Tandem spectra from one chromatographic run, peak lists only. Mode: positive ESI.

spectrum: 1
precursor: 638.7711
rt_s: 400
peakList:
  225.236: 6
  227.171: 7
  228.181: 7
  295.193: 7
  298.123: 31
  299.126: 7
  340.041: 7
  341.230: 10
  366.283: 23
  383.314: 44
  411.292: 68
  412.247: 39
  479.313: 32
  496.339: 50
  497.333: 15
  524.310: 97
  525.228: 20
  525.387: 7
  526.375: 6
  620.393: 100
  621.378: 40
  622.221: 19

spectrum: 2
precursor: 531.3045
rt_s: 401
peakList:
  217.031: 100
  293.167: 12
  301.169: 13
  331.190: 7
  342.111: 8
  343.108: 13
  355.091: 7
  415.105: 15
  431.206: 8
  441.147: 7
  455.185: 17
  457.213: 13
  469.150: 7
  473.151: 21
  477.177: 8
  487.193: 14
  494.888: 7
  511.147: 13
  512.143: 18
  513.224: 60
  514.193: 17
  515.154: 12

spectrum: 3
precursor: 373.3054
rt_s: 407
peakList:
  217.056: 33
  218.035: 6
  219.068: 32
  220.030: 6
  221.119: 3
  229.057: 4
  245.073: 100
  246.045: 13
  259.064: 41
  260.100: 3
  261.023: 3
  272.989: 4
  285.088: 17
  299.129: 5
  301.061: 2
  303.048: 15
  304.072: 5
  311.087: 6
  327.098: 3
  337.088: 3
  355.110: 21
  356.022: 6

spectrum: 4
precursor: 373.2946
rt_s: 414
peakList:
  203.014: 5
  217.076: 18
  219.057: 20
  221.013: 3
  245.076: 50
  246.044: 5
  259.022: 100
  260.032: 13
  261.038: 25
  262.037: 5
  285.013: 10
  287.170: 3
  289.007: 3
  303.089: 11
  309.088: 3
  311.159: 3
  327.153: 6
  329.075: 3
  335.198: 4
  353.135: 6
  355.087: 26
  356.051: 4

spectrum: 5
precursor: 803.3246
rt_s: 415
peakList:
  345.136: 13
  346.236: 1
  373.146: 2
  413.077: 16
  414.061: 3
  453.227: 3
  481.237: 100
  482.215: 5
  764.980: 3
  766.212: 2
  767.203: 2
  782.309: 1
  783.160: 4
  784.202: 9
  785.286: 5
  786.218: 1

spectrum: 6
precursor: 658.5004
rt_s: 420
peakList:
  188.034: 3
  202.051: 6
  218.057: 3
  229.044: 4
  247.978: 5
  264.028: 3
  265.986: 8
  300.085: 2
  349.182: 3
  394.191: 19
  395.229: 5
  412.173: 49
  413.174: 11
  430.203: 2
  538.022: 3
  622.212: 8
  623.194: 5
  639.288: 2
  640.200: 100
  641.207: 33
  642.051: 6
  642.258: 4

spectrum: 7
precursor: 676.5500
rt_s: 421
peakList:
  257.976: 2
  286.064: 2
  304.103: 11
  322.059: 2
  394.205: 2
  408.275: 3
  412.171: 5
  432.135: 4
  450.118: 7
  468.152: 3
  476.076: 3
  492.093: 5
  528.065: 3
  622.189: 15
  623.161: 7
  640.202: 76
  641.223: 26
  642.160: 4
  657.327: 4
  658.223: 100
  659.186: 40
  660.187: 5

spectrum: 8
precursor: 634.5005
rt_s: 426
peakList:
  247.968: 3
  266.049: 3
  267.034: 2
  346.061: 2
  394.216: 4
  412.182: 10
  413.276: 3
  416.127: 2
  434.106: 2
  474.156: 2
  492.191: 30
  493.230: 8
  494.299: 2
  505.147: 1
  580.157: 6
  581.166: 2
  598.200: 42
  599.169: 19
  600.117: 4
  616.182: 100
  617.166: 37
  618.178: 7

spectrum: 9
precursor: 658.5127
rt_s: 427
peakList:
  202.005: 3
  248.030: 7
  264.015: 3
  266.038: 5
  394.184: 10
  395.174: 5
  412.212: 26
  413.200: 5
  416.020: 2
  430.215: 5
  434.107: 2
  510.136: 3
  604.119: 7
  605.154: 3
  621.198: 3
  622.167: 26
  623.180: 11
  624.302: 3
  639.182: 12
  640.208: 100
  641.196: 47
  642.182: 7

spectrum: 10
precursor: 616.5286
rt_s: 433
peakList:
  266.047: 2
  394.246: 4
  412.195: 12
  413.177: 4
  414.144: 1
  416.047: 1
  434.070: 2
  562.194: 2
  563.116: 2
  580.170: 19
  581.192: 8
  582.170: 1
  598.204: 100
  599.167: 30
  600.161: 5

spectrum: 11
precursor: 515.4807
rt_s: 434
peakList:
  201.050: 100
  202.081: 6
  293.131: 62
  294.146: 13
  295.128: 1
  311.154: 15
  312.231: 2
  337.118: 4
  355.144: 30
  356.126: 5
  421.898: 1
  471.199: 34
  472.223: 8
  473.239: 2
  485.276: 1
  498.088: 2

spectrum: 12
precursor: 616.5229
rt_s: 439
peakList:
  248.046: 2
  266.013: 3
  354.095: 2
  370.997: 1
  394.179: 2
  412.154: 17
  413.161: 2
  416.037: 4
  430.219: 1
  434.066: 2
  452.121: 2
  562.169: 4
  563.257: 1
  580.181: 20
  581.151: 6
  582.179: 2
  598.191: 100
  599.165: 29
  600.208: 4

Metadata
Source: Fungi
Acquired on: amaZon X
Preparation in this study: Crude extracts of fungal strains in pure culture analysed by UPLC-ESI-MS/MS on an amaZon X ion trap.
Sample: method: UPLC-ESI-MS/MS, amaZon X; setting: root endosphere isolate; material: crude extract of pure fungal culture
Project: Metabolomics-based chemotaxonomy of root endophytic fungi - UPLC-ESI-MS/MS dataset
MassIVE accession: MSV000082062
